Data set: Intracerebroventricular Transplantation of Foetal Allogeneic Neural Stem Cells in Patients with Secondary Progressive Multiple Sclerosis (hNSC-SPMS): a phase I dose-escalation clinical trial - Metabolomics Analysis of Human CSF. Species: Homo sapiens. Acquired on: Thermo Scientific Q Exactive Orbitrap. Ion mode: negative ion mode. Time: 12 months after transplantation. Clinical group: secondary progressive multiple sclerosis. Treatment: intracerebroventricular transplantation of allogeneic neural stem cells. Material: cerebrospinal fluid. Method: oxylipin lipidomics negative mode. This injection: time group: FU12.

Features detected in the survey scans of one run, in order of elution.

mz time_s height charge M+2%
559.3852 255 7.5e4 1 -
284.9743 255 5.4e4 - -
355.1116 255 2.3e4 - -
517.0308 255 2.2e4 - -
445.0848 256 3.0e5 1 23
499.0721 256 2.0e5 - -
509.1004 256 1.4e5 1 25
463.0956 256 1.3e5 1 24
501.0691 256 1.1e5 1 -
313.2385 256 7.8e4 1 -
243.0355 256 4.8e4 - -
553.1271 256 3.6e4 - -
433.1404 257 1.4e5 1 -
416.3746 257 3.6e4 - -
393.1046 257 2.6e4 - -
359.0109 257 2.2e4 - -
527.0205 257 3.0e5 1 29
375.0246 257 1.2e5 1 18
321.1742 257 9.2e4 1 -
409.0219 257 7.4e4 1 47
573.0262 257 7.1e4 1 29
562.9972 257 5.2e4 1 45
377.0384 257 3.9e4 - -
441.0329 257 3.6e4 - -
358.0135 257 3.3e4 - -
419.0508 258 3.4e5 1 16
297.2435 258 2.5e5 1 -
436.9705 258 8.8e4 1 27
311.2228 258 6.7e4 - -
595.0084 258 3.3e4 - -
365.2306 258 2.3e4 - -
167.0192 258 2.0e5 - -
299.2230 258 4.4e4 - -
485.0200 258 4.0e4 - -
195.0143 258 3.4e4 - -
495.3114 258 2.4e4 - -
307.0471 259 4.5e4 - -
365.0347 259 3.4e4 - -
282.9949 259 8.9e4 - -
433.0119 259 2.9e4 - -
479.0174 259 2.3e4 - -
295.2281 260 2.1e4 - -
393.2497 260 4.2e4 - -
525.0413 260 3.7e4 1 -
558.0175 260 3.4e4 - -
292.9949 260 2.3e4 - -
415.0036 260 2.3e4 - -
300.0255 260 2.7e5 - -
415.3178 260 2.0e5 1 -
301.0231 260 1.8e5 - -
313.6567 260 1.8e5 1 14
317.0714 260 1.7e5 - -
312.4975 260 1.3e5 - -
627.1646 260 1.1e5 1 56
269.0340 260 8.3e4 - -
242.0376 260 6.8e4 - -
403.1104 260 6.0e4 - -
381.0536 260 5.7e4 1 -
353.0489 260 3.4e4 - -
359.7937 260 3.4e4 - -
519.1031 260 3.3e4 - -
302.0224 260 2.8e4 - -
416.0020 260 2.6e4 - -
472.3389 260 2.2e4 - -
463.0592 261 1.2e5 1 22
517.0461 261 7.8e4 1 49
313.4956 261 3.3e4 - -
318.9801 261 3.2e4 - -
437.0244 261 3.1e4 1 -
363.0771 261 3.0e4 - -
358.3707 261 2.3e4 - -
413.0028 261 2.2e4 - -
459.0071 261 7.7e4 1 -
527.0750 261 3.5e4 - -
409.2725 262 9.8e4 1 -
291.1604 262 7.0e4 1 -
456.3445 262 2.3e4 - -
521.0827 262 2.5e5 1 27
585.0990 262 1.3e5 1 25
575.0699 262 7.6e4 1 63
299.2586 262 3.9e4 - -
449.0612 262 3.8e4 - -
785.5063 262 2.1e4 - -
226.9866 262 4.7e4 - -
367.0139 262 2.6e4 - -
407.2570 263 1.2e5 1 30
448.0644 263 6.5e4 - -
166.2626 264 2.8e5 - -
447.0640 264 2.1e5 - -
224.0314 264 1.9e5 - -
118.9255 264 7.1e4 - -
133.9846 264 3.1e5 - -
137.0263 264 2.9e5 - -
427.0670 264 2.2e5 1 -
477.1288 264 1.3e5 - -
195.0144 264 1.1e5 - -
151.9872 264 1.0e5 - -
358.9932 264 1.0e5 - -
358.0144 264 7.4e4 - -
233.0152 264 6.3e4 - -
144.0653 264 4.7e4 - -
165.8155 264 1.8e5 - -
168.0188 264 1.7e5 - -
103.0386 264 1.6e5 - -
152.9670 264 1.4e5 - -
455.0720 264 1.3e5 - -
233.0279 264 1.3e5 - -
487.0217 264 1.2e5 - -
136.9719 264 1.1e5 - -
164.5874 264 1.0e5 - -
165.4935 264 7.6e4 - -
213.0247 264 7.1e4 - -
378.2761 264 6.9e4 - -
532.9866 264 6.1e4 - -
411.0188 264 5.4e4 - -
153.0019 265 2.6e5 - -
193.0351 265 1.1e5 - -
212.0451 265 1.0e5 - -
213.0425 265 9.5e4 - -
166.7746 265 8.2e4 - -
505.0514 265 8.1e4 - -
248.9602 265 6.2e4 - -
359.0111 265 5.7e4 - -
132.9757 265 5.2e4 - -
632.0354 265 2.3e5 1 -
221.1542 265 2.8e5 - -
432.0323 265 9.9e4 - -
532.0194 265 7.4e4 - -
377.2729 266 2.5e5 - -
729.1779 266 9.0e4 1 40
171.1017 266 7.3e4 - -
729.3646 266 5.7e4 - -
327.2539 266 3.1e5 1 -
250.1446 266 1.2e5 - -
255.1965 266 6.1e4 - -
311.2593 266 5.2e4 - -
451.0227 266 4.0e4 - -
357.0136 266 2.0e5 1 -
349.2360 266 7.2e4 - -
315.0829 266 6.0e4 - -
541.0360 266 4.0e4 - -
192.9282 266 2.6e4 - -
148.8179 267 2.9e5 - -
411.1581 267 6.2e4 - -
199.1333 267 5.1e4 - -
155.0815 267 5.0e4 - -
645.0657 267 2.6e5 1 53
635.0369 267 1.4e5 1 70
523.0613 267 1.0e5 1 -
271.2278 267 6.9e4 - -
441.0325 267 3.3e4 - -
507.1038 268 5.5e4 - -
380.1587 268 3.7e4 - -
226.9865 268 2.2e5 - -
301.0053 268 2.1e5 - -
762.1503 268 2.0e5 1 -
717.1053 268 1.5e5 1 25
417.0707 268 1.3e5 - -
478.0901 268 1.1e5 - -
306.9612 268 1.1e5 - -
583.4325 268 1.0e5 - -
233.9237 268 9.7e4 - -
474.0937 268 8.6e4 - -
388.8659 268 8.5e4 - -
469.0432 268 8.2e4 - -
483.0592 268 7.2e4 - -
244.9971 268 7.0e4 - -
431.1237 268 6.9e4 - -
173.0809 268 6.4e4 - -
302.0227 268 5.9e4 - -
102.9552 268 5.4e4 - -
128.9583 268 5.3e4 - -
458.0497 268 5.0e4 - -
701.2525 268 3.1e5 1 30
350.9703 268 3.0e5 1 -
232.9244 268 2.9e5 - -
208.9749 268 2.8e5 - -
503.0688 268 2.8e5 1 -
347.0114 268 2.8e5 - -
477.0930 268 2.6e5 - -
452.0720 268 2.5e5 1 26
539.0936 268 2.4e5 - -
465.0550 268 2.1e5 1 39
689.1108 268 2.1e5 - -
274.9715 268 1.7e5 - -
690.1104 268 1.7e5 1 -
305.9637 268 1.6e5 - -
540.0941 268 1.5e5 1 -
527.0197 268 1.5e5 1 -
487.0537 268 1.1e5 - -
491.0897 268 1.1e5 - -
525.0537 268 9.1e4 - -
390.2633 268 8.9e4 - -
145.0858 268 5.1e4 - -
128.0340 268 4.5e4 - -
519.1405 268 4.4e4 - -
154.9462 268 3.3e4 - -
434.1298 269 2.2e5 - -
465.0920 269 2.2e5 1 -
761.1502 269 1.9e5 - -
507.1391 269 1.6e5 - -
363.0421 269 1.4e5 - -
634.0148 269 1.2e5 1 -
488.1078 269 1.1e5 - -
266.9632 269 1.0e5 - -
667.0472 269 8.1e4 - -
425.9670 269 6.7e4 - -
641.1076 269 5.7e4 - -
266.9571 269 5.2e4 - -
102.7793 269 4.7e4 - -
436.0281 269 3.1e5 - -
388.2854 269 2.3e5 - -
379.1558 269 2.2e5 - -
376.0417 269 1.6e5 - -
180.9722 269 1.4e5 - -
433.0132 269 1.3e5 - -
501.0510 269 1.1e5 - -
434.1457 269 9.8e4 - -
389.2828 269 8.0e4 - -
525.0388 269 7.2e4 - -
491.1076 269 7.0e4 - -
489.1096 269 7.0e4 - -
369.1269 269 5.4e4 - -
358.0140 269 4.2e4 - -
160.9727 269 4.0e4 - -
505.1239 269 3.8e4 - -
313.1645 269 1.5e5 - -
287.0443 269 9.3e4 - -
489.0011 269 6.6e4 - -
443.0122 269 6.3e4 - -
302.9851 269 5.9e4 - -
478.0932 269 5.7e4 - -
434.0108 269 5.0e4 - -
201.0374 269 4.0e4 - -
185.0421 269 3.5e4 - -
569.0667 270 8.8e4 - -
511.0799 270 4.5e4 - -
112.0390 270 3.3e4 - -
523.0615 270 1.8e5 1 -
242.0557 270 4.5e4 - -
731.1773 270 3.4e4 - -
129.9745 270 2.1e4 - -
144.0655 270 2.1e4 - -
313.2383 270 5.7e4 - -
101.9323 270 5.0e4 - -
249.9780 270 3.2e4 - -
127.0364 270 2.8e4 - -
397.2261 271 3.4e5 1 -
447.0641 271 2.7e5 1 -
451.0228 271 7.7e4 - -
529.3052 271 4.1e4 - -
729.4795 271 3.2e4 - -
105.0444 271 2.8e4 - -
489.2134 271 2.3e4 - -
421.2267 271 2.7e5 1 -
485.2786 271 7.1e4 1 -
150.0662 271 6.7e4 - -
493.0703 271 4.7e4 - -
463.0774 271 4.0e4 - -
313.0431 271 3.2e4 - -
153.1023 271 3.0e4 - -
161.8931 271 2.7e4 - -
441.2522 271 1.2e5 - -
409.0216 271 8.7e4 1 50
423.0444 271 4.0e4 - -
479.0180 271 3.1e4 - -
181.0974 272 2.9e4 - -
270.2155 272 2.5e4 - -
595.1214 272 2.5e4 - -
164.8203 272 4.0e4 - -
345.1320 272 8.9e4 1 -
446.0851 272 4.3e4 - -
327.0941 272 3.3e4 - -
447.0818 272 2.8e4 - -
101.0230 272 2.1e4 - -
125.0708 273 3.2e4 - -
341.2696 273 5.8e4 - -
216.1237 273 2.9e4 - -
315.2542 273 2.4e4 - -
106.0397 274 5.0e4 - -
303.9888 274 2.9e4 - -
789.4229 274 2.7e4 1 -
130.9825 274 2.2e4 - -
123.0551 274 5.1e4 - -
159.8928 274 4.3e4 - -
485.0203 274 3.7e4 - -
114.9328 274 2.8e4 - -
169.0973 274 2.4e4 - -
487.0176 274 2.2e4 - -
269.1509 274 2.2e4 - -
137.0709 274 4.6e4 - -
116.9196 274 3.8e4 - -
227.1649 274 3.3e4 - -
179.0556 274 2.7e4 - -
316.9478 274 2.5e4 - -
159.1017 274 2.5e4 - -
407.2570 275 1.5e5 1 27
187.0969 275 4.1e4 - -
405.0350 275 3.1e4 - -
164.9264 275 2.2e4 - -
297.2435 276 9.3e4 - -
409.2727 276 9.3e4 1 34
523.0621 276 6.4e4 1 -
226.0064 276 3.4e4 - -
305.1759 276 1.9e5 1 -
164.8946 276 2.4e4 - -
574.0912 276 7.1e4 - -
511.2337 276 6.9e4 - -
583.4333 276 3.9e4 1 -
503.2864 276 3.5e4 - -
289.9369 276 3.1e4 - -
233.0281 276 2.8e4 - -
373.1631 276 2.8e4 - -
291.0161 276 2.3e4 - -
307.0472 277 3.8e4 - -
239.4452 277 2.1e4 - -
300.0436 277 1.2e5 - -
588.3311 277 7.8e4 1 -
316.0569 277 7.4e4 - -
425.0713 277 6.3e4 1 -
301.0405 277 4.9e4 - -
297.5819 277 4.7e4 - -
223.3758 277 4.4e4 - -
424.0743 277 4.1e4 - -
365.0347 277 3.6e4 - -
215.0093 277 3.1e4 - -
243.1964 278 9.4e4 1 -
317.0542 278 5.2e4 - -
296.5168 278 2.5e4 - -
524.2782 278 2.3e4 - -
199.1697 278 2.1e4 - -
433.0119 278 7.9e4 1 22
479.0174 278 5.3e4 1 -
156.8939 278 3.9e4 - -
168.1021 278 2.4e4 - -
645.0660 278 3.0e5 1 39
759.0437 278 7.7e4 1 51
576.9974 278 6.5e4 1 29
713.0527 278 4.3e4 1 -
581.0493 278 3.9e4 1 -
683.0925 278 3.5e4 1 -
490.9982 278 2.8e4 - -
735.0357 278 2.3e4 - -
667.0484 279 1.5e5 1 38
418.9586 279 1.5e5 1 28
689.0926 279 9.2e4 1 41
662.0559 279 4.0e4 1 35
158.8922 279 2.8e4 - -
256.2361 279 2.4e4 - -
564.3574 279 2.2e4 - -
205.1592 279 6.5e4 - -
323.1899 279 2.2e5 1 -
569.0678 279 2.4e4 - -
564.3311 280 4.8e4 1 -
499.0720 280 4.2e4 1 62
241.0388 280 1.9e5 - -
573.0907 280 1.6e5 - -
575.0882 280 9.7e4 1 20
403.0920 280 5.9e4 1 -
537.1140 280 4.7e4 1 29
379.1890 280 4.1e4 - -
627.1462 280 3.5e4 1 -
449.0977 280 2.6e4 - -
242.0379 280 2.6e4 - -
243.0356 280 2.6e4 - -
571.1115 280 2.2e4 - -
583.1194 281 2.7e5 1 33
317.0370 281 5.5e4 - -
399.2752 281 3.0e4 - -
505.0517 281 7.4e4 - -
527.0206 281 6.1e4 1 44
436.9704 281 2.2e4 - -
495.0490 282 3.2e5 1 21
299.2592 282 2.0e5 1 -
449.0435 282 1.0e5 1 21
485.0202 282 5.5e4 1 61
394.1751 282 4.5e4 - -
383.1429 282 4.5e4 1 -
255.1964 282 3.9e4 - -
367.2456 282 2.9e4 - -
183.0111 282 2.3e4 - -
259.1190 283 4.7e4 - -
389.0414 283 4.5e4 1 -
493.0697 283 1.4e5 1 25
483.0409 283 3.1e4 1 57
450.0619 284 3.8e4 - -
393.1719 284 2.1e5 - -
367.2160 284 1.1e5 1 -
361.1668 284 6.9e4 1 -
162.8925 284 5.5e4 - -
653.3017 284 4.1e4 1 -
461.1586 284 2.9e4 - -
115.9194 285 2.3e5 - -
499.0720 285 5.4e4 1 45
509.1003 285 3.3e4 - -
204.9399 285 2.4e4 - -
333.1381 285 4.3e4 - -
379.1433 285 2.7e4 - -
523.0621 286 3.3e5 1 30
411.2423 286 5.9e4 - -
